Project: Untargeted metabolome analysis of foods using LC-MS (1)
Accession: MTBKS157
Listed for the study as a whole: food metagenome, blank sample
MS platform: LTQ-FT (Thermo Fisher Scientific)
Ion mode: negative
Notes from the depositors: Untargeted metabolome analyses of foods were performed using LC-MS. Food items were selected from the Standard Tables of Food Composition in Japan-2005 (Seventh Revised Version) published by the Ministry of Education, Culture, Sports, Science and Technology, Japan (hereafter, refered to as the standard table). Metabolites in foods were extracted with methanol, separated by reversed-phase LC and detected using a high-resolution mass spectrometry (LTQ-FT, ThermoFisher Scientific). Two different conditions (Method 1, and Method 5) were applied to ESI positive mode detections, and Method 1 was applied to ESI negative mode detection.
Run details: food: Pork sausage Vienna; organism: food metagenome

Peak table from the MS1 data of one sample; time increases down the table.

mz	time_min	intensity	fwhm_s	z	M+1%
251.062	73.22	3.1e3	19	-	-
845.086	73.26	8.2e3	34	-	-
480.494	73.26	6.9e3	26	-	-
251.076	73.26	3.6e3	29	-	-
476.278	73.29	6.6e3	27	-	-
394.595	73.29	5.5e3	28	-	-
552.430	73.29	5.4e3	31	-	-
516.235	73.29	5.1e3	26	-	-
613.808	73.33	9.2e3	31	-	-
690.528	73.33	7.9e3	13	-	-
498.164	73.37	2.9e3	14	-	-
330.980	73.41	4.2e3	25	-	-
388.203	73.41	4.0e3	14	-	-
394.588	73.41	2.8e3	15	-	-
486.343	73.45	4.5e3	30	1	38
613.789	73.45	3.6e3	10	-	-
418.177	73.49	2.6e4	22	1	32
491.133	73.53	4.0e3	25	-	-
432.193	73.57	5.1e3	25	1	28
489.345	73.70	5.6e3	26	1	39
922.441	74.06	2.9e3	24	1	53
629.261	74.15	6.7e3	38	-	-
853.510	74.19	3.0e3	213	-	-
251.071	74.24	3.4e4	14	-	-
311.223	74.24	2.4e4	25	1	18
474.262	74.28	8.9e3	19	1	24
598.346	74.28	3.0e3	19	-	-
432.193	74.47	2.7e3	19	-	-
498.263	74.51	1.8e4	19	1	26
341.109	74.69	8.8e3	16	-	-
503.162	74.69	4.1e3	16	-	-
377.086	74.69	3.9e3	16	-	-
784.447	74.69	3.5e3	33	-	-
550.141	74.69	3.5e3	183	-	-
454.153	74.83	4.3e3	91	-	-
786.443	74.83	2.6e3	22	1	44
552.138	74.87	2.6e3	191	1	27
506.106	74.87	2.6e3	49	-	-
303.200	74.92	8.6e3	55	1	19
418.177	74.96	2.6e4	19	1	25
681.422	75.01	7.1e3	19	1	48
267.114	75.01	5.1e3	22	1	15
512.359	75.01	3.1e3	33	-	-
611.251	75.05	8.7e3	22	1	43
432.193	75.15	5.3e3	22	1	33
586.315	75.19	2.8e3	31	1	42
389.270	75.28	8.2e3	19	1	29
597.235	75.52	5.6e3	22	1	39
251.071	75.56	1.7e4	115	-	-
753.406	75.56	6.4e3	22	1	35
474.262	75.61	2.1e4	20	1	25
500.278	75.75	1.8e4	22	1	26
303.233	75.75	3.2e3	25	1	22
492.333	75.80	6.2e3	28	1	32
562.315	75.89	3.1e3	31	1	33
287.223	75.94	5.9e3	22	1	18
450.263	75.94	5.4e3	20	1	21
279.233	75.98	4.7e3	23	1	22
468.333	76.03	2.4e4	23	1	29
662.331	76.08	6.0e3	31	1	34
474.263	76.22	1.1e4	23	1	21
313.238	76.27	1.1e4	25	1	18
638.331	76.27	5.9e3	31	1	30
476.278	76.45	9.7e3	22	1	16
478.198	76.50	4.5e3	25	1	34
447.134	76.50	4.1e3	42	1	28
609.235	76.59	1.8e4	39	1	33
267.114	76.59	4.6e3	25	1	15
586.315	76.83	3.2e3	28	1	42
564.331	76.87	6.5e3	50	-	-
1179.485	77.20	3.9e3	22	1	79
313.239	77.25	1.2e4	25	1	21
1185.472	77.25	5.9e3	16	1	63
619.188	77.25	4.4e3	27	1	44
493.261	77.30	1.6e4	25	1	32
603.223	77.30	8.0e3	25	1	43
581.230	77.30	8.0e3	25	-	-
1201.439	77.30	3.5e3	16	1	76
760.388	77.34	4.2e3	24	1	35
562.315	77.34	3.3e3	33	-	-
677.375	77.38	5.7e3	19	1	33
713.352	77.38	3.5e3	19	1	31
454.153	77.38	3.5e3	109	-	-
723.380	77.43	1.7e4	19	1	40
450.263	77.43	1.6e4	21	1	23
283.191	77.61	2.9e3	8	-	-
484.127	77.65	2.7e3	54	-	-
494.124	77.69	1.5e4	40	1	18
483.319	77.69	3.6e3	24	1	32
504.109	77.69	2.9e3	37	-	-
454.153	77.74	9.3e3	30	-	-
506.106	77.74	2.8e3	29	-	-
632.366	77.74	2.6e3	21	-	-
609.236	77.78	6.7e3	19	1	42
283.191	77.83	1.4e4	21	1	18
488.359	77.83	5.7e3	38	-	-
265.181	77.83	2.9e3	21	-	-
588.330	77.87	3.1e3	51	-	-
299.259	77.92	2.8e3	32	1	17
629.262	78.01	8.3e3	21	1	41
